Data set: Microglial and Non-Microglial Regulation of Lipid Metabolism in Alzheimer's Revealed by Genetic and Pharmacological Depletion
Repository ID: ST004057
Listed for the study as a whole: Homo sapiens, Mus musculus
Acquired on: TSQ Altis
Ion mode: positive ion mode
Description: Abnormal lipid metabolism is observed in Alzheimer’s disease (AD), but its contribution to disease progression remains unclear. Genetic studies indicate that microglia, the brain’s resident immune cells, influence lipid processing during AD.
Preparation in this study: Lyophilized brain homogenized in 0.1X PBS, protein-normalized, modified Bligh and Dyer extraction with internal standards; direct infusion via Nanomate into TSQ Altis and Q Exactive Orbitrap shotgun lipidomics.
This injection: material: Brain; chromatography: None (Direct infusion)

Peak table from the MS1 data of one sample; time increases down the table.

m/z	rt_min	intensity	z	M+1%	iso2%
559.1	0.96	2.8e5	-	-	-
843.7	0.96	2.7e5	-	-	-
917.9	0.96	2.7e5	-	-	-
616.0	0.96	2.6e5	-	-	-
599.4	0.96	2.5e5	-	-	-
660.6	0.96	2.4e5	-	-	-
539.2	0.96	2.4e5	-	-	-
968.3	0.96	2.4e5	1	91	-
671.5	0.96	2.4e5	-	-	-
554.1	0.96	2.3e5	-	-	-
579.0	0.96	2.2e5	-	-	-
602.1	0.96	2.1e5	-	-	-
582.1	0.96	1.8e5	-	-	-
644.2	0.96	1.6e5	-	-	-
913.6	0.97	3.0e5	-	-	-
530.1	0.97	2.8e5	-	-	-
552.0	0.97	2.7e5	-	-	-
886.5	0.97	2.6e5	-	-	-
564.2	0.97	2.6e5	-	-	-
568.3	0.97	2.4e5	-	-	-
906.2	0.97	2.4e5	-	-	-
672.0	0.97	2.3e5	-	-	-
916.9	0.97	2.3e5	-	-	-
965.7	0.97	2.3e5	-	-	-
545.9	0.97	2.2e5	-	-	-
863.4	0.97	2.1e5	-	-	-
540.8	0.97	2.1e5	-	-	-
559.7	0.97	2.0e5	-	-	-
668.3	0.98	3.1e5	-	-	-
518.2	0.98	2.9e5	-	-	-
585.2	0.98	2.8e5	-	-	-
638.2	0.98	2.8e5	-	-	-
592.9	0.98	2.6e5	-	-	-
885.2	0.98	2.6e5	-	-	-
627.2	0.98	2.6e5	-	-	-
586.3	0.98	2.5e5	-	-	-
704.2	0.98	2.5e5	-	-	-
514.1	0.98	2.5e5	-	-	-
825.0	0.98	2.5e5	-	-	-
907.9	0.98	2.4e5	1	90	-
889.7	0.98	2.4e5	-	-	-
718.2	0.98	2.3e5	-	-	-
699.1	0.98	2.3e5	-	-	-
534.9	0.98	2.3e5	-	-	-
993.0	0.98	2.3e5	-	-	-
716.9	0.98	2.3e5	-	-	-
901.0	0.98	2.3e5	-	-	-
987.1	0.98	2.2e5	-	-	-
974.9	0.98	2.2e5	-	-	-
615.3	0.98	2.2e5	-	-	-
583.4	0.98	2.1e5	-	-	-
673.4	0.98	2.1e5	-	-	-
842.9	0.98	2.1e5	-	-	-
650.0	0.98	1.7e5	-	-	-
561.2	0.99	3.1e5	-	-	-
588.4	0.99	3.0e5	-	-	-
593.3	0.99	2.9e5	-	-	-
621.1	0.99	2.8e5	-	-	-
503.2	0.99	2.8e5	-	-	-
593.9	0.99	2.8e5	-	-	-
921.5	0.99	2.7e5	-	-	-
983.2	0.99	2.7e5	-	-	-
937.6	0.99	2.7e5	-	-	-
619.2	0.99	2.6e5	-	-	-
500.3	0.99	2.4e5	-	-	-
985.8	0.99	2.4e5	-	-	-
567.2	0.99	2.4e5	-	-	-
995.2	0.99	2.3e5	-	-	-
970.0	0.99	2.3e5	1	89	-
531.4	0.99	2.3e5	-	-	-
568.9	0.99	2.3e5	-	-	-
592.1	0.99	2.2e5	-	-	-
686.1	0.99	2.1e5	-	-	-
720.4	0.99	2.1e5	-	-	-
638.9	1.00	3.0e5	-	-	-
554.7	1.00	3.0e5	-	-	-
942.7	1.00	3.0e5	-	-	-
879.3	1.00	3.0e5	-	-	-
940.5	1.00	3.0e5	-	-	-
581.3	1.00	3.0e5	-	-	-
837.3	1.00	2.9e5	-	-	-
917.4	1.00	2.8e5	-	-	-
643.0	1.00	2.8e5	-	-	-
677.5	1.00	2.8e5	-	-	-
544.2	1.00	2.8e5	-	-	-
674.1	1.00	2.7e5	-	-	-
591.1	1.00	2.7e5	-	-	-
666.3	1.00	2.7e5	-	-	-
594.5	1.00	2.6e5	-	-	-
611.2	1.00	2.5e5	-	-	-
978.4	1.00	2.4e5	-	-	-
634.9	1.00	2.3e5	-	-	-
925.3	1.00	2.3e5	1	82	-
671.1	1.00	2.3e5	-	-	-
678.5	1.00	2.3e5	-	-	-
954.8	1.00	2.2e5	-	-	-
992.0	1.00	2.2e5	-	-	-
982.0	1.00	2.2e5	-	-	-
624.0	1.00	2.1e5	-	-	-
927.1	1.00	1.7e5	-	-	-
949.5	1.00	3.0e5	-	-	-
987.6	1.00	2.9e5	-	-	-
749.2	1.00	2.8e5	-	-	-
989.9	1.00	2.6e5	-	-	-
872.6	1.00	2.6e5	-	-	-
654.9	1.00	2.6e5	-	-	-
643.6	1.00	2.4e5	-	-	-
952.0	1.00	2.3e5	-	-	-
932.7	1.00	2.0e5	-	-	-
962.7	5.02	3.0e5	-	-	-
980.6	5.02	2.8e5	-	-	-
728.4	5.02	2.8e5	-	-	-
609.5	5.02	2.7e5	-	-	-
938.4	5.02	2.7e5	-	-	-
943.1	5.02	2.4e5	-	-	-
884.2	5.02	2.3e5	-	-	-
644.6	5.02	2.2e5	-	-	-
602.9	5.02	2.2e5	-	-	-
955.8	5.02	2.2e5	-	-	-
610.8	5.02	2.0e5	-	-	-
719.9	5.02	1.9e5	-	-	-
977.7	5.02	1.9e5	-	-	-
825.4	5.03	3.0e5	-	-	-
609.1	5.03	2.8e5	-	-	-
733.1	5.03	2.4e5	-	-	-
969.4	5.03	2.3e5	-	-	-
998.3	5.03	2.2e5	-	-	-
856.1	5.03	1.9e5	-	-	-
934.5	5.04	2.3e5	-	-	-
863.1	5.04	2.1e5	-	-	-
703.6	5.04	2.1e5	-	-	-
983.9	5.04	1.9e5	-	-	-
956.5	5.06	2.6e5	1	95	-
974.2	5.06	2.4e5	-	-	-
889.3	5.06	2.2e5	-	-	-
917.1	5.06	1.8e5	-	-	-
870.2	5.07	3.0e5	-	-	-
864.9	5.07	2.9e5	-	-	-
745.1	5.07	2.7e5	-	-	-
870.9	5.07	2.6e5	-	-	-
624.4	5.07	2.6e5	-	-	-
990.6	5.07	2.6e5	-	-	-
702.3	5.07	2.6e5	-	-	-
878.3	5.07	2.4e5	-	-	-
727.9	5.07	2.3e5	-	-	-
904.9	5.07	2.3e5	-	-	-
927.5	5.07	2.2e5	-	-	-
630.1	5.07	2.1e5	-	-	-
641.9	5.07	1.9e5	-	-	-
673.0	5.07	1.9e5	-	-	-
970.6	5.08	2.0e5	-	-	-
641.1	5.10	2.9e5	-	-	-
690.4	5.10	2.6e5	-	-	-
663.9	5.10	1.9e5	-	-	-
603.2	5.11	2.5e5	-	-	-
640.8	5.11	2.5e5	-	-	-
616.8	5.11	2.4e5	-	-	-
621.0	5.11	2.2e5	-	-	-
615.6	5.11	2.1e5	-	-	-
716.0	5.11	2.0e5	-	-	-
642.5	5.12	2.9e5	-	-	-
707.5	5.12	2.9e5	-	-	-
602.5	5.12	2.6e5	-	-	-
994.5	5.12	2.5e5	-	-	-
909.1	5.12	2.1e5	-	-	-
672.4	5.12	2.0e5	-	-	-
733.9	5.12	1.6e5	-	-	-
926.9	5.12	1.6e5	-	-	-
847.2	5.14	3.1e5	-	-	-
625.5	5.14	2.8e5	-	-	-
647.8	5.14	2.8e5	-	-	-
856.8	5.14	2.6e5	-	-	-
744.7	5.14	2.5e5	-	-	-
667.0	5.14	2.2e5	-	-	-
983.6	5.14	2.0e5	-	-	-
912.1	5.14	2.0e5	-	-	-
959.0	5.14	1.7e5	-	-	-
666.5	5.15	3.0e5	-	-	-
610.3	5.15	2.6e5	-	-	-
644.3	5.15	2.4e5	-	-	-
983.1	5.15	1.9e5	-	-	-
677.2	5.15	1.9e5	-	-	-
959.8	5.16	2.5e5	-	-	-
972.1	5.16	2.2e5	-	-	-
866.8	5.16	2.1e5	-	-	-
829.9	5.16	1.7e5	-	-	-
986.5	5.18	2.8e5	-	-	-
927.8	5.18	2.6e5	-	-	-
628.6	5.18	2.4e5	-	-	-
878.1	5.18	2.3e5	-	-	-
988.0	5.18	2.1e5	-	-	-
976.1	5.18	2.1e5	-	-	-
827.1	5.18	1.9e5	-	-	-
995.6	5.19	2.3e5	-	-	-
603.9	5.19	2.2e5	-	-	-
673.2	5.19	1.9e5	-	-	-
957.8	5.20	2.8e5	-	-	-
894.9	5.20	2.6e5	-	-	-
900.5	5.20	2.4e5	-	-	-
886.7	5.20	2.3e5	-	-	-
